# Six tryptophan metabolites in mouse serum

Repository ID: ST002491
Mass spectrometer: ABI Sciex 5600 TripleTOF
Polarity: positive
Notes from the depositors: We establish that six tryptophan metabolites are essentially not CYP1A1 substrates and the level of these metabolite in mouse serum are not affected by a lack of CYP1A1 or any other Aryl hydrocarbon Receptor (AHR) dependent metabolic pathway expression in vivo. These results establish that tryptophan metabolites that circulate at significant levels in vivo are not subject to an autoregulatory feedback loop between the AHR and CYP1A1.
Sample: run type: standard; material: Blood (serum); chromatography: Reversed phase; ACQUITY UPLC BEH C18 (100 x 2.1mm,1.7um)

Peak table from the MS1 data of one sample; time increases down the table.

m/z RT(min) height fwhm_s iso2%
327.179 10.14 1.3e2 17 -
295.855 10.14 1.3e2 31 -
294.861 10.14 1.1e2 19 -
237.865 10.14 6.5e1 24 -
69.011 10.22 9.3e1 14 -
257.137 10.26 8.6e2 29 -
255.159 10.26 7.8e1 17 -
108.961 10.26 7.3e1 12 -
266.173 10.30 1.5e3 10 -
244.191 10.30 1.5e3 14 -
316.179 10.30 1.5e2 29 -
225.912 10.30 1.3e2 31 -
287.146 10.30 1.2e2 12 -
181.083 10.30 1.1e2 40 -
275.161 10.30 1.0e2 17 -
251.164 10.30 8.2e1 31 -
237.111 10.30 7.3e1 14 -
68.993 10.34 4.0e2 238 -
114.971 10.34 3.8e2 12 -
251.186 10.34 3.1e2 21 -
163.075 10.34 2.8e2 10 -
396.262 10.34 2.7e2 10 -
299.109 10.34 1.9e2 14 -
341.163 10.34 1.9e2 24 -
363.076 10.34 1.8e2 33 -
441.209 10.34 1.7e2 21 -
112.007 10.34 1.5e2 21 -
167.918 10.34 1.4e2 17 -
139.987 10.38 7.6e1 31 -
236.162 10.42 1.0e3 14 -
174.960 10.42 5.8e2 12 -
214.180 10.42 3.4e2 14 -
267.157 10.46 2.0e2 12 -
481.264 10.46 1.8e2 17 -
445.240 10.46 1.7e2 12 -
271.115 10.46 1.6e2 29 -
243.886 10.46 1.5e2 40 -
309.130 10.46 1.5e2 21 -
70.991 10.46 1.2e2 29 -
383.958 10.46 1.1e2 36 -
414.268 10.46 9.6e1 19 -
230.890 10.46 9.2e1 40 -
117.959 10.46 8.3e1 29 -
223.169 10.46 7.5e1 29 -
215.089 10.46 7.3e1 14 -
54.497 10.46 6.7e1 43 -
171.063 10.46 5.8e1 14 -
289.125 10.49 2.2e2 59 -
249.181 10.49 1.9e2 24 -
223.132 10.49 1.6e2 40 -
130.159 10.49 1.5e2 24 -
171.099 10.49 1.5e2 29 -
148.932 10.49 1.3e2 21 -
186.981 10.49 1.3e2 29 -
272.156 10.49 1.3e2 31 -
207.135 10.49 1.3e2 38 -
528.373 10.49 1.3e2 31 -
56.964 10.49 1.2e2 107 -
333.207 10.49 1.1e2 26 -
123.081 10.49 1.1e2 24 -
119.087 10.49 1.1e2 24 -
398.759 10.49 9.7e1 29 -
197.153 10.49 9.3e1 24 -
358.200 10.53 1.8e2 24 -
397.185 10.53 1.3e2 14 -
336.129 10.53 1.1e2 48 -
213.146 10.57 8.6e2 12 -
309.171 10.61 8.1e1 14 -
345.190 10.65 9.8e1 12 -
139.964 10.65 7.0e1 14 -
467.321 10.69 2.8e2 36 -
512.349 10.69 2.3e2 24 -
327.178 10.69 1.7e2 14 -
247.893 10.69 1.7e2 14 -
365.195 10.69 1.3e2 21 -
195.136 10.69 1.2e2 38 -
201.074 10.69 1.2e2 83 -
273.103 10.69 7.2e1 26 -
122.964 10.73 8.8e2 565 -
258.887 10.73 2.6e2 52 -
293.198 10.73 2.5e2 88 -
432.273 10.73 2.5e2 48 -
265.142 10.73 2.1e2 10 -
351.212 10.73 1.5e2 7 -
277.141 10.73 1.1e2 50 -
89.507 10.73 1.1e2 19 -
237.866 10.73 1.0e2 24 -
59.050 10.73 1.0e2 38 -
249.185 10.73 9.9e1 12 -
183.064 10.73 8.2e1 21 -
366.251 10.73 7.7e1 17 -
227.126 10.77 7.4e2 10 -
293.855 10.77 1.7e2 86 -
313.144 10.77 1.4e2 40 -
223.989 10.77 1.4e2 26 -
805.556 10.77 1.4e2 26 -
281.173 10.77 1.4e2 26 -
526.368 10.77 1.3e2 17 -
383.206 10.77 1.3e2 52 -
311.145 10.77 1.3e2 21 -
307.152 10.77 1.0e2 19 -
265.180 10.77 1.0e2 19 -
569.391 10.77 9.6e1 21 -
185.922 10.77 8.5e1 24 -
261.110 10.81 6.9e2 12 -
139.112 10.81 9.0e1 45 -
125.094 10.81 7.3e1 17 -
213.887 10.81 6.2e1 19 -
128.951 10.85 4.5e2 133 -
139.986 10.85 1.0e2 21 -
205.085 10.85 9.8e1 26 -
158.154 10.85 8.8e1 48 -
437.279 10.89 4.3e2 21 -
351.241 10.89 4.0e2 29 -
385.224 10.89 3.5e2 17 -
67.021 10.89 3.2e2 411 -
426.311 10.89 3.1e2 45 -
142.965 10.89 3.0e2 50 -
505.336 10.89 3.0e2 12 -
353.234 10.89 2.3e2 24 -
781.549 10.89 2.3e2 7 -
397.183 10.89 1.9e2 38 -
81.937 10.89 1.8e2 112 -
360.209 10.89 1.8e2 31 -
486.281 10.89 1.8e2 36 -
483.355 10.89 1.8e2 40 -
257.248 10.89 1.8e2 57 -
274.170 10.89 1.7e2 33 -
153.126 10.89 1.7e2 26 -
161.096 10.89 1.6e2 12 -
83.940 10.89 1.5e2 33 -
295.184 10.89 1.4e2 19 -
67.522 10.89 1.3e2 26 -
128.969 10.89 1.2e2 19 -
398.765 10.89 1.1e2 17 -
127.975 10.89 1.1e2 24 -
148.932 10.89 8.4e1 52 -
277.100 10.89 6.9e1 19 -
186.956 10.93 5.0e2 278 -
368.264 10.93 3.1e2 24 -
484.348 10.93 2.9e2 12 -
227.184 10.93 2.7e2 24 -
388.241 10.93 2.5e2 17 -
525.364 10.93 2.4e2 50 -
356.284 10.93 2.2e2 12 -
528.374 10.93 2.0e2 14 -
286.134 10.93 1.7e2 17 -
115.074 10.93 1.5e2 19 -
476.300 10.93 1.4e2 24 -
536.170 10.93 1.4e2 17 -
103.956 10.93 1.3e2 55 -
414.274 10.93 1.2e2 31 -
357.155 10.93 1.1e2 26 -
129.052 10.93 1.1e2 14 -
183.062 10.93 9.9e1 67 -
111.009 10.93 7.7e1 31 -
445.120 10.93 7.2e1 14 -
489.304 10.97 2.6e2 81 -
481.260 10.97 1.6e2 48 -
533.329 10.97 1.5e2 52 -
327.143 10.97 1.2e2 38 -
418.249 10.97 1.2e2 26 -
193.158 11.01 3.3e2 17 -
233.151 11.01 2.9e2 19 -
341.097 11.01 1.7e2 14 -
245.100 11.01 1.2e2 33 -
355.108 11.01 9.4e1 48 -
160.963 11.01 8.1e1 26 -
91.054 11.01 5.6e1 17 -
120.968 11.05 5.5e1 17 -
373.220 11.09 8.4e2 21 -
267.157 11.09 1.7e2 24 -
245.078 11.09 1.3e2 17 -
373.186 11.09 1.3e2 52 -
330.199 11.09 1.1e2 26 -
425.173 11.09 9.8e1 45 -
263.124 11.09 7.7e1 14 -
181.121 11.09 6.2e1 26 -
447.294 11.13 4.4e2 24 -
303.885 11.13 4.2e2 10 -
316.184 11.13 3.6e2 26 -
138.978 11.13 3.5e2 33 -
149.023 11.13 3.0e2 21 -
511.350 11.13 2.9e2 12 -
193.120 11.13 2.7e2 12 -
307.152 11.13 2.4e2 10 -
417.163 11.13 2.3e2 7 -
437.236 11.13 2.2e2 26 -
293.175 11.13 2.0e2 17 -
153.053 11.13 1.5e2 26 -
209.935 11.13 1.4e2 102 -
249.184 11.13 1.4e2 17 -
117.958 11.13 1.3e2 26 -
441.296 11.13 1.3e2 24 -
541.390 11.13 1.0e2 14 -
372.363 11.13 8.7e1 12 -
112.006 11.13 7.9e1 19 -
367.172 11.17 6.8e1 19 -
271.094 11.21 7.4e2 10 -
249.112 11.21 1.3e2 24 -
